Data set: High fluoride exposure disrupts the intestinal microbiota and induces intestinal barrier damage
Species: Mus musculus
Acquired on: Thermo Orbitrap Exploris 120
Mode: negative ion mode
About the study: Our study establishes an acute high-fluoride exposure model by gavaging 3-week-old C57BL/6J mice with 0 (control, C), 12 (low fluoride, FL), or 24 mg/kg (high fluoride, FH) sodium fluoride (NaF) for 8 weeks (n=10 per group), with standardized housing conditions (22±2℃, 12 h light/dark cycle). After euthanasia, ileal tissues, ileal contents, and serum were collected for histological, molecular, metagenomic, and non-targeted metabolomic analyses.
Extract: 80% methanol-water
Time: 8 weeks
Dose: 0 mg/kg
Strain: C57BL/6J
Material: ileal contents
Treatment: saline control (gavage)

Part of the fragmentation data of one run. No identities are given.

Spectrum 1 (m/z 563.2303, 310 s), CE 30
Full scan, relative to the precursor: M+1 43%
98.9389 (30)
100.9334 (999)
116.9283 (35)
483.2194 (58)
501.2303 (304)
519.2409 (163)
527.2112 (22)
545.2329 (38)
563.2338 (188)

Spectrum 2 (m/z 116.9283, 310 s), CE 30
99.9256 (14)
116.9283 (999)

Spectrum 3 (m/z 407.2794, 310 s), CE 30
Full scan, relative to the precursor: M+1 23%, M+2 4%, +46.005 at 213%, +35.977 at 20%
407.1360 (7)
407.2781 (999)
407.3917 (6)
407.4195 (8)

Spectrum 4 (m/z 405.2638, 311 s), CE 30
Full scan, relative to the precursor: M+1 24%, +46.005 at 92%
361.2732 (8)
405.2628 (999)

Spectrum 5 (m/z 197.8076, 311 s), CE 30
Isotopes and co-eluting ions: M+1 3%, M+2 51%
160.8418 (236)
162.8388 (639)
197.8075 (999)

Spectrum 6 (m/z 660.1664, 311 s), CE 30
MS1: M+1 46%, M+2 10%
511.1581 (103)
526.1816 (159)
570.1708 (999)
571.1738 (76)
602.1609 (24)

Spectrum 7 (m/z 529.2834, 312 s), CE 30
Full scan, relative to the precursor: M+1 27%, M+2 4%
96.9599 (6)
529.2814 (999)

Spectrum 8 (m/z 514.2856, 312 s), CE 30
57.1441 (35)
96.9600 (9)
514.2861 (999)

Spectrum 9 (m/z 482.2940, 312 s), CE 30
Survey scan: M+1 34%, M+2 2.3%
255.2324 (16)
482.2927 (999)

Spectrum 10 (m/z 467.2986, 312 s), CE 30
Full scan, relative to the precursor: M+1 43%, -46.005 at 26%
51.9239 (154)
96.9600 (336)
98.9559 (240)
98.9636 (36)
152.9956 (197)
277.2171 (34)
278.2198 (50)
409.2348 (81)
421.2957 (999)
422.2978 (53)

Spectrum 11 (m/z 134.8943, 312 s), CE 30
134.8677 (22)
134.8943 (999)
134.9215 (8)

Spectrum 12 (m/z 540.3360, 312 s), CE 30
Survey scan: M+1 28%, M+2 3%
60.0384 (38)
96.9602 (7)
494.2055 (7)
540.3348 (999)

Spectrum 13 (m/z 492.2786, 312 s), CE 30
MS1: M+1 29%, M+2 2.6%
116.9282 (17)
130.0504 (7)
152.9955 (5)
297.1179 (21)
433.2594 (6)
434.2639 (9)
446.2990 (7)
447.3099 (15)
474.2033 (8)
492.2768 (999)

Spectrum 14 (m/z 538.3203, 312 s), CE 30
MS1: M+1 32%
78.9591 (7)
116.9284 (7)
152.9957 (62)
437.2654 (7)
447.2007 (5)
451.2830 (23)
493.2070 (7)
538.3192 (999)

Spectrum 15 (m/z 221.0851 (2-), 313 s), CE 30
69.0345 (9)
71.0500 (20)
96.9599 (366)
176.8591 (18)
221.0848 (999)
345.2094 (245)
346.2132 (49)

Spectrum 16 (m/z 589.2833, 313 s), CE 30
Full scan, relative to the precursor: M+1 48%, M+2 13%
96.9597 (14)
100.9335 (6)
116.9282 (13)
200.8585 (32)
201.8593 (5)
336.2222 (6)
453.2296 (26)
589.2824 (999)

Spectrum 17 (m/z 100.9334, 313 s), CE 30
99.9256 (11)
100.9333 (999)
101.0243 (5)

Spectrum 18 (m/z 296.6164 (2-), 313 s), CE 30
96.9600 (31)
296.6160 (999)
496.2727 (33)
497.2762 (8)

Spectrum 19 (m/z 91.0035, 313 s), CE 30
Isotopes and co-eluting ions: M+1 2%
44.9981 (999)

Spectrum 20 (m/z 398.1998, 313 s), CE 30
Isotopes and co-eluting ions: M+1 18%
124.0072 (999)
398.1993 (517)

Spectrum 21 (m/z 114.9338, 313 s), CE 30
97.9311 (21)
99.9256 (32)
114.9338 (999)

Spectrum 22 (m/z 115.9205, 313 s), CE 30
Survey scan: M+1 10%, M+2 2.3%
99.9256 (48)
115.9204 (999)

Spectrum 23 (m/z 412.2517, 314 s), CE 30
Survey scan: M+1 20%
173.1042 (7)
369.3116 (15)
370.3134 (7)
412.2518 (999)

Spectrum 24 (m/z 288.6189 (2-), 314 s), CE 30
96.9599 (25)
288.6187 (999)
480.2773 (26)
481.2807 (5)

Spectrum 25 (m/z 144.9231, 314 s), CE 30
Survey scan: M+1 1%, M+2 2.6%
100.9334 (999)

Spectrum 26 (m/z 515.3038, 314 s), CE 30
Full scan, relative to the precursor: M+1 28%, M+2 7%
479.3365 (8)
515.2989 (999)

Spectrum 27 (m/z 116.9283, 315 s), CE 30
99.9257 (14)
116.9282 (999)

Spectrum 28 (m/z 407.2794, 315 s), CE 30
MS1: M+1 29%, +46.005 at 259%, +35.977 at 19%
363.2891 (6)
407.2782 (999)

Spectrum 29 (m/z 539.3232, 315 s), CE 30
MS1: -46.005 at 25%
59.9259 (40)
60.0383 (6)
80.9651 (6)
96.9601 (15)
152.9952 (28)
405.2103 (8)
433.2148 (21)
449.2022 (13)
452.2863 (7)
457.2933 (6)
493.2057 (9)
539.3239 (999)

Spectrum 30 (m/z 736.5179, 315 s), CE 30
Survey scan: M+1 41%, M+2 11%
116.9283 (7)
736.5169 (999)

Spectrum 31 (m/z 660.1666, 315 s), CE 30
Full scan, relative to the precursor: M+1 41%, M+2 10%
511.1582 (94)
526.1815 (160)
570.1702 (999)
571.1736 (64)
602.1609 (30)

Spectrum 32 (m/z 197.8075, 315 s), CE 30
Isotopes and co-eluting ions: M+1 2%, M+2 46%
160.8419 (229)
162.8388 (634)
197.8076 (999)

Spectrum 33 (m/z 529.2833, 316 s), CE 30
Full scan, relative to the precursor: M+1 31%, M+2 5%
96.9598 (6)
116.9285 (5)
529.2815 (999)

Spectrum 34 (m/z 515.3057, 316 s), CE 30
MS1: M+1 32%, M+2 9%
57.2569 (32)
515.2997 (999)

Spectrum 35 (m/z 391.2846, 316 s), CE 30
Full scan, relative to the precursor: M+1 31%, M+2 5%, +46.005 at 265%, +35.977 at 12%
255.2315 (7)
391.2838 (999)

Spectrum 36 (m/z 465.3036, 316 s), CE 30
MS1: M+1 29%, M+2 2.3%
96.9599 (76)
465.3029 (999)

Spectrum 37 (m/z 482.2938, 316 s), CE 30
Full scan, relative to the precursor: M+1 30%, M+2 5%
255.2327 (7)
482.2928 (999)

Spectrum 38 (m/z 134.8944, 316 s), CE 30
134.8678 (20)
134.8944 (999)
134.9213 (6)

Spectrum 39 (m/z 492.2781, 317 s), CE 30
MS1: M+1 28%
297.1173 (9)
433.2599 (6)
434.2623 (7)
492.2761 (999)

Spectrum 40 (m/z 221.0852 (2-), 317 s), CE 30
69.0345 (13)
71.0501 (22)
96.9599 (421)
121.0289 (9)
147.9032 (9)
149.0974 (12)
176.8594 (29)
221.0848 (999)
345.2095 (267)
346.2125 (48)

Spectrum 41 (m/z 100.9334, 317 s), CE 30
99.9256 (10)
100.9333 (999)

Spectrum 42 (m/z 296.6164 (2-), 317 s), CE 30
96.9600 (31)
296.6160 (999)
496.2728 (32)
497.2775 (11)

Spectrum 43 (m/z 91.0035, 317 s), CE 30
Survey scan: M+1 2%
44.9981 (999)

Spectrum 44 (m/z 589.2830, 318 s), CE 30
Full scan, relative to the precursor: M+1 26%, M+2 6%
96.9599 (16)
100.9336 (9)
113.0244 (12)
116.9284 (10)
200.8581 (14)
255.2337 (9)
336.2225 (10)
350.2365 (9)
413.3057 (11)
453.2305 (22)
589.2820 (999)

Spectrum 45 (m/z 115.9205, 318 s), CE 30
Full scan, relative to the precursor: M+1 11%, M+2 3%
99.9256 (47)
115.9204 (999)

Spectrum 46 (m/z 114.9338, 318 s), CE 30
97.9313 (16)
99.9258 (30)
114.9338 (999)

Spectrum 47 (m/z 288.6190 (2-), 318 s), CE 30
96.9599 (24)
149.0605 (6)
150.0644 (6)
288.6187 (999)
480.2786 (24)
481.2850 (8)

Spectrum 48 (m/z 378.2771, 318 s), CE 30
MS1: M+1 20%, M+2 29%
96.9603 (999)
277.3130 (849)
350.9279 (742)

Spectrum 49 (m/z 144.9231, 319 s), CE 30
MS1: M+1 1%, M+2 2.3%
100.9334 (999)
101.9335 (23)

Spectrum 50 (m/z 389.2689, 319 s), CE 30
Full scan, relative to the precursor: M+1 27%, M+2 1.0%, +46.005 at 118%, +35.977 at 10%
343.2642 (7)
389.2678 (999)

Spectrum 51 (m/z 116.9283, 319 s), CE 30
73.0294 (5)
99.9256 (17)
116.9283 (999)

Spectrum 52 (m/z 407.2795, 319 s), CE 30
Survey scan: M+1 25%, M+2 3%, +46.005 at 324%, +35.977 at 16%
363.2887 (6)
407.2786 (999)

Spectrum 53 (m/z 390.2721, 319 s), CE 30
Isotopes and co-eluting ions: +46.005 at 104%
389.2692 (36)
390.2713 (999)
390.4045 (7)

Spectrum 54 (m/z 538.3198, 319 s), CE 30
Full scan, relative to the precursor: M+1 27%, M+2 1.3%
152.9955 (40)
164.0710 (10)
253.2168 (20)
446.1913 (7)
451.2806 (12)
538.3190 (999)

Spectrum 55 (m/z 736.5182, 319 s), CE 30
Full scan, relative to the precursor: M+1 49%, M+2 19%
81.8371 (45)
116.9281 (8)
736.5170 (999)

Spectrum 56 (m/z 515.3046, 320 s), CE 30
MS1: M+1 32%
514.2870 (9)
515.1010 (5)
515.3011 (999)
515.5044 (7)

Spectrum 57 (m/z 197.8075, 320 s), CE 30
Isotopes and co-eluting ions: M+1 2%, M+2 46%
160.8418 (249)
162.8388 (650)
197.8075 (999)

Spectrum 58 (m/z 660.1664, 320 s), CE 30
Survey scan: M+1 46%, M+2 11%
511.1577 (100)
526.1812 (165)
570.1708 (999)
571.1742 (75)
602.1621 (25)

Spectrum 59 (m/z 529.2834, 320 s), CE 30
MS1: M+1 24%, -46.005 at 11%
96.9603 (6)
116.9283 (35)
483.1655 (6)
529.2820 (999)

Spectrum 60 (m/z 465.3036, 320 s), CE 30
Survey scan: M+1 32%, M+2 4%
96.9599 (77)
465.3026 (999)
